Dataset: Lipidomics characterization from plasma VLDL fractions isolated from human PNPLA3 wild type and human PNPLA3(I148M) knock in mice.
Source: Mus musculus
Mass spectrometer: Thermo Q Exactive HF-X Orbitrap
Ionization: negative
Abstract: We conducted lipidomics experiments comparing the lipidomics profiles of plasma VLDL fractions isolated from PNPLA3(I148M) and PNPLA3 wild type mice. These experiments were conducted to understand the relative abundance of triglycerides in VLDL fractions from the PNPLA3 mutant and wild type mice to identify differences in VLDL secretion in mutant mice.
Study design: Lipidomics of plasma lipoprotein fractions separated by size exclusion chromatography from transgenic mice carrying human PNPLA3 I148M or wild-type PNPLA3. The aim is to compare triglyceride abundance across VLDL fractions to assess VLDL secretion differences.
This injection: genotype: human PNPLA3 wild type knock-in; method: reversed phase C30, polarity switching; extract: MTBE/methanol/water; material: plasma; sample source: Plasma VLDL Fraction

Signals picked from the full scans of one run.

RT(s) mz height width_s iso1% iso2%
1243 231.0487 6.0e4 9 - -
1245 402.9853 7.3e4 5 - -
1245 219.0982 6.9e4 10 - -
1246 651.6310 1.2e5 10 - -
1246 262.9895 1.2e5 43 - -
1246 421.9423 9.1e4 16 - -
1246 793.6289 7.9e4 7 - -
1247 224.9422 1.6e5 74 - -
1247 365.1351 9.8e4 18 - -
1247 333.9383 7.5e4 6 - -
1247 400.9094 6.8e4 12 - -
1248 584.8406 9.6e4 15 - -
1248 489.9301 7.7e4 10 - -
1249 358.0859 9.9e4 32 - -
1249 568.8920 9.0e4 19 - -
1249 542.8550 8.8e4 26 - -
1249 400.1084 7.8e4 5 - -
1249 301.5245 7.8e4 10 - -
1249 586.8378 1.2e5 45 - -
1249 396.8913 1.2e5 20 - -
1249 514.8936 9.7e4 21 - -
1249 439.8890 9.0e4 47 - -
1249 552.5446 7.8e4 10 - -
1249 402.8851 7.6e4 9 - -
1249 427.1564 7.4e4 18 - -
1249 580.5764 6.8e4 15 - -
1250 285.9673 1.4e5 18 - -
1250 588.8349 1.1e5 22 - -
1250 276.1037 8.8e4 29 - -
1250 399.1504 7.5e4 4 - -
1250 247.0940 7.4e4 10 - -
1250 486.4234 7.4e4 10 - -
1250 427.1066 6.7e4 6 - -
1251 470.9391 2.3e5 133 - -
1251 248.9360 1.6e5 6 - -
1251 508.8941 1.1e5 47 - -
1251 375.1642 8.7e4 11 - -
1251 548.8830 7.8e4 9 - -
1251 279.0096 7.2e4 4 - -
1251 538.5288 7.1e4 5 - -
1251 341.1578 7.0e4 4 - -
1251 525.4707 6.8e4 9 - -
1251 327.0927 6.7e4 6 - -
1252 329.1583 1.8e5 16 - -
1252 456.8978 1.3e5 57 - -
1252 346.9976 1.1e5 21 - -
1252 342.0535 9.8e4 28 - -
1252 542.4862 9.3e4 13 - -
1252 219.0982 8.2e4 5 - -
1252 356.9801 7.3e4 14 - -
1253 249.1495 6.5e4 6 - -
1254 482.9576 1.7e5 39 - -
1254 249.1190 1.2e5 38 - -
1254 466.9448 1.1e5 24 - -
1254 426.9851 1.0e5 74 - -
1254 426.9512 9.1e4 58 - -
1254 511.4736 8.3e4 8 - -
1254 653.6082 8.2e4 5 - -
1254 393.1301 7.8e4 8 - -
1254 539.5053 7.8e4 16 - -
1254 519.9190 7.4e4 8 - -
1254 494.9713 6.6e4 7 - -
1254 540.8347 6.1e4 9 - -
1255 557.8342 2.2e5 7 - -
1255 500.7853 1.8e5 7 - -
1255 212.9107 1.6e5 5 - -
1255 232.9318 1.5e5 17 - -
1255 498.7855 1.4e5 7 - -
1255 262.0752 1.3e5 12 - -
1255 213.0990 7.3e4 16 - -
1256 535.9353 1.1e5 23 - -
1256 264.9343 1.0e5 77 - -
1256 371.1688 8.8e4 10 - -
1256 544.9669 8.0e4 15 - -
1256 696.6602 8.6e4 5 - -
1256 854.9610 7.8e4 19 - -
1256 460.8918 7.4e4 31 - -
1257 798.6064 9.3e4 16 - -
1257 239.1292 7.4e4 13 - -
1257 536.9281 5.9e4 17 - -
1258 348.8699 2.0e5 8 - -
1258 399.1502 8.2e4 5 - -
1258 247.7949 8.0e4 4 - -
1258 203.0204 6.7e4 24 - -
1259 572.8870 1.1e5 14 - -
1259 510.4975 7.7e4 7 - -
1260 586.9031 1.2e5 16 - -
1260 618.8677 9.9e4 7 - -
1260 635.6357 9.3e4 22 - -
1260 584.9060 7.7e4 18 - -
1261 622.8614 7.7e4 8 - -
1261 594.9636 6.9e4 21 - -
1261 219.1093 6.2e4 6 - -
1262 248.9366 1.2e5 11 - -
1262 623.5993 1.0e5 43 - -
1262 202.9178 8.7e4 56 - -
1262 574.8847 7.5e4 8 - -
1262 231.0486 7.0e4 18 - -
1262 213.0991 6.0e4 5 - -
1263 257.1256 1.0e5 40 - -
1263 315.0820 9.5e4 9 - -
1263 793.6296 8.6e4 18 - -
1263 457.1669 7.7e4 7 - -
1263 580.5767 7.3e4 4 - -
1264 286.1159 1.1e5 14 - -
1264 357.2275 5.8e4 7 - -
1264 620.8644 9.3e4 8 - -
1264 427.1064 7.2e4 10 - -
1264 245.9888 7.2e4 3 - -
1264 208.0724 6.4e4 8 - -
1265 538.9261 1.0e5 7 - -
1265 568.8910 9.2e4 15 - -
1265 269.1401 8.6e4 42 - -
1266 651.6303 7.4e4 10 - -
1267 249.0093 1.4e5 7 - -
1267 250.1599 9.1e4 57 - -
1267 511.4734 8.2e4 6 - -
1268 736.5860 1.2e5 58 - -
1269 262.0752 9.8e4 5 - -
1269 358.0859 9.4e4 13 - -
1269 247.0940 8.2e4 16 - -
1269 365.1348 6.2e4 16 - -
1270 209.9268 6.0e4 8 - -
1270 540.8582 1.8e5 38 - -
1270 314.1089 1.2e5 49 - -
1270 492.8559 1.2e5 20 - -
1270 519.9188 8.7e4 7 - -
1270 508.8681 6.8e4 6 - -
1271 484.9550 1.7e5 21 - -
1271 262.9895 1.1e5 17 - -
1271 246.1210 9.0e4 12 - -
1271 293.1028 8.4e4 12 - -
1271 474.9073 6.9e4 10 - -
1272 625.5768 1.2e5 52 - -
1272 342.0534 1.1e5 19 - -
1272 536.8850 9.5e4 9 - -
1272 274.9766 8.7e4 6 - -
1272 400.1090 8.7e4 17 - -
1272 472.9128 8.3e4 20 - -
1273 588.8351 1.2e5 12 - -
1273 331.1127 1.1e5 59 - -
1273 225.8969 1.0e5 28 - -
1273 542.8552 8.2e4 26 - -
1273 308.9162 7.9e4 10 - -
1273 427.1563 7.3e4 10 - -
1273 713.6210 6.9e4 5 - -
1274 374.9069 2.4e5 9 - -
1274 554.8738 2.1e5 60 - -
1274 264.9343 1.6e5 13 - -
1274 279.0096 1.3e5 9 - -
1274 715.6134 1.1e5 20 - -
1274 384.9212 9.1e4 6 - -
1274 315.1035 8.9e4 12 - -
1274 265.9506 8.8e4 5 - -
1274 239.1294 8.3e4 6 - -
1274 385.1346 7.9e4 29 - -
1274 301.5258 7.2e4 26 - -
1274 494.8532 6.9e4 15 - -
1274 296.8902 5.8e4 5 - -
1275 442.8945 2.2e5 10 - -
1275 413.0907 2.1e5 18 - -
1275 446.9062 1.6e5 14 - -
1275 204.9701 1.6e5 13 - -
1275 346.9974 1.6e5 10 - -
1275 489.9302 1.3e5 10 - -
1275 212.9876 1.3e5 11 - -
1275 490.8587 1.1e5 10 - -
1275 315.0821 1.1e5 11 - -
1275 282.0871 9.7e4 7 - -
1275 402.9847 9.3e4 8 - -
1275 343.9258 9.3e4 6 - -
1275 401.9257 8.4e4 14 - -
1275 457.9190 8.3e4 5 - -
1275 486.4236 8.3e4 7 - -
1275 653.6089 8.2e4 15 - -
1275 248.8894 7.8e4 5 - -
1275 414.9850 7.8e4 6 - -
1275 336.9420 7.6e4 4 - -
1275 435.8944 7.6e4 6 - -
1275 514.4544 7.5e4 20 - -
1275 243.1026 7.4e4 4 - -
1275 286.1162 7.2e4 25 - -
1275 364.8781 7.1e4 8 - -
1275 529.4716 6.9e4 10 - -
1275 341.1578 6.7e4 10 - -
1276 385.9393 2.3e5 12 - -
1276 285.9672 1.8e5 11 - -
1276 399.9601 1.6e5 8 - -
1276 656.8861 1.6e5 17 - -
1276 396.8913 1.5e5 12 - -
1276 421.9425 1.5e5 8 - -
1276 333.9383 1.3e5 10 - -
1276 510.8820 1.2e5 10 - -
1276 578.8691 1.2e5 8 - -
1276 458.8946 1.2e5 19 - -
1276 439.8887 1.2e5 12 - -
1276 208.0724 1.1e5 12 - -
1276 469.9137 1.1e5 14 - -
1276 362.9414 1.1e5 20 - -
1276 258.1212 1.0e5 14 - -
1276 371.1685 9.2e4 12 - -
1276 407.1455 8.8e4 6 - -
1276 267.0102 8.7e4 6 - -
1276 538.9600 8.3e4 9 - -
1276 399.1502 7.4e4 9 - -
1276 329.0715 7.4e4 10 - -
1276 710.6505 7.0e4 11 - -
1277 468.9419 2.2e5 51 - -
1277 514.9215 1.1e5 22 - -
1277 486.9518 1.1e5 45 - -
1277 535.9352 1.1e5 7 - -
1277 250.1599 9.7e4 21 - -
1277 286.0269 9.1e4 5 - -
1277 468.8974 8.7e4 8 - -
1277 557.9173 7.9e4 7 - -
1277 454.4352 7.3e4 10 - -
1277 300.1316 7.3e4 9 - -
1277 298.1161 7.0e4 5 - -
1277 470.9724 6.6e4 10 - -
1277 595.5684 1.1e5 15 - -
1277 514.8937 1.1e5 29 - -
1277 262.1236 9.6e4 14 - -
1277 556.8713 9.1e4 73 - -
1277 594.5917 8.8e4 13 - -
1277 376.9039 8.5e4 6 - -
1277 402.8852 7.8e4 12 - -
1277 315.1426 7.6e4 9 - -
1277 457.1671 6.9e4 8 - -
1278 525.4712 7.9e4 5 - -
1278 598.5482 6.6e4 10 - -
1279 472.9358 1.8e5 7 - -
1279 248.8286 1.1e5 39 - -
1280 344.0908 1.3e5 73 - -
1283 248.9324 1.0e5 10 - -
1283 663.6667 7.7e4 10 - -
1284 249.2139 1.1e5 60 - -
1284 622.8618 9.2e4 12 - -
1284 219.0982 8.7e4 13 - -
1284 266.9104 8.1e4 9 - -
1284 584.9061 7.1e4 9 - -
1284 357.2261 6.7e4 9 - -
1284 343.1737 6.3e4 15 - -
1285 346.8720 1.6e5 19 - -
1285 311.1691 1.3e5 36 - -
1285 544.9670 5.9e4 12 - -
1286 231.0485 1.1e5 10 - -
1286 213.0990 9.3e4 27 - -
1286 427.1564 7.2e4 8 - -
1286 608.8462 7.1e4 6 - -
1286 580.5764 6.8e4 21 - -
1286 239.1291 6.8e4 7 - -
1286 536.9289 6.2e4 11 - -
1287 315.1431 7.3e4 5 - -
1288 743.5957 1.1e5 51 - -
1288 307.1094 9.0e4 10 - -
1288 798.6075 7.6e4 17 - -
1288 468.4505 7.1e4 3 - -
1288 235.9192 7.0e4 4 - -
1289 572.8875 1.0e5 19 - -
1289 656.9481 6.6e4 8 - -
1289 574.8847 6.5e4 11 - -
1290 586.9036 1.2e5 16 - -
1290 348.8697 1.1e5 15 - -
1290 249.0229 9.4e4 24 - -
1290 604.8513 7.4e4 15 - -
1290 594.5918 6.0e4 7 - -
1291 814.6020 1.2e5 33 - -
1291 620.8643 9.7e4 18 - -
1291 490.8589 7.0e4 10 - -
1291 407.1685 6.8e4 5 - -
1292 243.0604 1.0e5 25 - -
1292 262.1236 6.9e4 7 - -
1292 606.8481 9.7e4 14 - -
1292 635.6356 9.6e4 25 - -
1293 838.9493 8.2e4 17 - -
1293 341.1081 8.1e4 5 - -
1294 497.4398 5.8e4 7 - -
1295 568.8909 9.6e4 12 - -
1295 679.6621 8.6e4 20 - -
1295 365.1351 7.7e4 23 - -
1296 372.1269 8.7e4 9 - -
1296 595.5684 8.2e4 6 - -
1296 454.4356 7.5e4 11 - -
1297 557.8346 1.5e5 4 - -
1297 362.9415 1.2e5 13 - -
1297 506.8719 1.2e5 18 - -
1297 262.0752 1.1e5 19 - -
1297 341.1584 7.4e4 19 - -
1297 243.1026 7.0e4 10 - -
1297 390.8710 6.6e4 7 - -
1298 212.9106 1.8e5 6 - -
1298 276.1038 1.3e5 34 - -
1298 522.9121 1.2e5 11 - -
1298 249.1171 1.1e5 16 - -
1298 542.4861 9.5e4 44 - -
1298 507.8767 8.6e4 9 - -
1298 286.0271 7.8e4 16 - -
1298 538.9600 7.5e4 6 - -
1298 400.9099 6.1e4 8 - -
1299 249.1497 1.2e5 14 - -
1299 253.0890 9.2e4 37 - -
1299 807.7801 7.9e4 11 - -
1299 457.1668 7.5e4 9 - -
1299 300.9761 1.1e5 103 - -
1299 514.4545 8.9e4 13 - -
1300 550.8799 2.1e5 40 - -
1300 421.9424 1.1e5 14 - -
1300 737.5810 8.9e4 8 - -
1300 371.1684 7.8e4 5 - -
1300 245.9889 7.7e4 17 - -
1300 301.5265 7.7e4 15 - -
1300 536.8849 7.6e4 6 - -
1301 247.7946 9.6e4 33 - -
1301 396.8915 9.6e4 9 - -
1301 262.1237 8.4e4 5 - -
1301 469.9140 7.2e4 6 - -
1301 480.9594 7.2e4 6 - -
1302 510.8822 1.2e5 12 - -
1302 779.7500 1.1e5 20 - -
1302 763.6049 8.8e4 5 - -
1303 578.8692 1.1e5 18 - -
1303 466.9445 9.7e4 25 - -
1303 535.9348 9.5e4 15 - -
1303 219.0982 8.5e4 10 - -
1303 372.1265 7.4e4 10 - -
1303 303.1317 7.1e4 15 - -
1304 399.1501 9.5e4 11 - -
1304 486.9520 9.0e4 14 - -
1304 588.8351 8.3e4 6 - -
1304 202.9179 8.3e4 18 - -
1304 608.6080 8.2e4 13 - -
1304 752.7208 7.5e4 11 - -
1304 557.9175 6.7e4 9 - -
1304 208.0724 6.6e4 8 - -
1305 772.9584 1.9e5 130 - -
1305 696.6590 1.4e5 17 - -
1305 514.9217 1.4e5 36 - -
1305 586.8381 1.1e5 33 - -
1305 262.9896 1.1e5 26 - -
1305 653.6085 9.6e4 9 - -
1305 250.1598 9.5e4 14 - -
1305 598.5481 9.3e4 6 - -
1305 529.4721 6.6e4 6 - -
1305 237.0874 6.0e4 8 - -
1306 317.9657 1.2e5 33 - -
1306 570.5174 8.8e4 17 - -
1306 702.5883 6.7e4 6 - -
1306 312.9189 6.2e4 8 - -
1306 553.5027 5.9e4 7 - -
1306 852.9641 1.5e5 19 - -
1306 290.1106 1.1e5 6 - -
1306 572.8873 9.3e4 10 - -
1306 798.6068 8.8e4 17 - -
1306 230.0414 8.4e4 37 - -
1307 543.0273 2.5e5 13 - -
1307 315.0818 9.9e4 10 - -
1307 544.9672 9.6e4 18 - -
1307 570.8893 8.9e4 14 - -
1307 490.8585 7.7e4 11 - -
1308 594.9637 9.8e4 37 - -
1309 248.8301 1.2e5 24 - -
1309 267.0105 6.2e4 10 - -
1311 622.8609 8.0e4 5 - -
1311 622.6228 6.2e4 5 - -
1312 262.0752 1.9e5 9 - -
1312 838.9493 1.0e5 8 - -
1313 249.0097 1.6e5 11 - -
1313 536.9287 8.0e4 6 - -
1313 301.5247 6.8e4 7 - -
1313 346.8724 2.1e5 12 - -
1313 557.8340 1.6e5 9 - -
1313 269.1400 1.1e5 11 - -
1313 500.7850 1.0e5 5 - -
1313 231.0484 8.0e4 17 - -
1313 586.9031 7.6e4 8 - -
1314 247.0940 1.1e5 39 - -
1314 426.9511 1.1e5 54 - -
1314 426.9852 9.7e4 7 - -
1315 498.7849 1.7e5 10 - -
1315 472.9130 8.4e4 14 - -
1315 249.2193 8.3e4 19 - -
1315 585.5357 8.2e4 22 - -
1315 508.8942 7.6e4 18 - -
1316 209.1543 2.1e5 76 - -
1316 357.1530 1.9e5 20 - -
1316 702.5887 1.5e5 8 - -
1316 236.1055 1.4e5 16 - -
1316 535.9358 1.2e5 11 - -
1316 588.8357 1.2e5 22 - -
1316 486.4232 1.2e5 13 - -
1316 249.2134 1.1e5 6 - -
1316 653.6087 9.8e4 8 - -
1316 715.6144 9.3e4 17 - -
1316 239.9497 8.8e4 8 - -
1317 396.8916 2.0e5 6 - -
1317 421.9425 1.7e5 7 - -
1317 511.4736 1.7e5 10 - -
1317 707.6938 1.4e5 11 - -
1317 710.6502 1.4e5 13 - -
1317 331.1128 1.4e5 11 - -
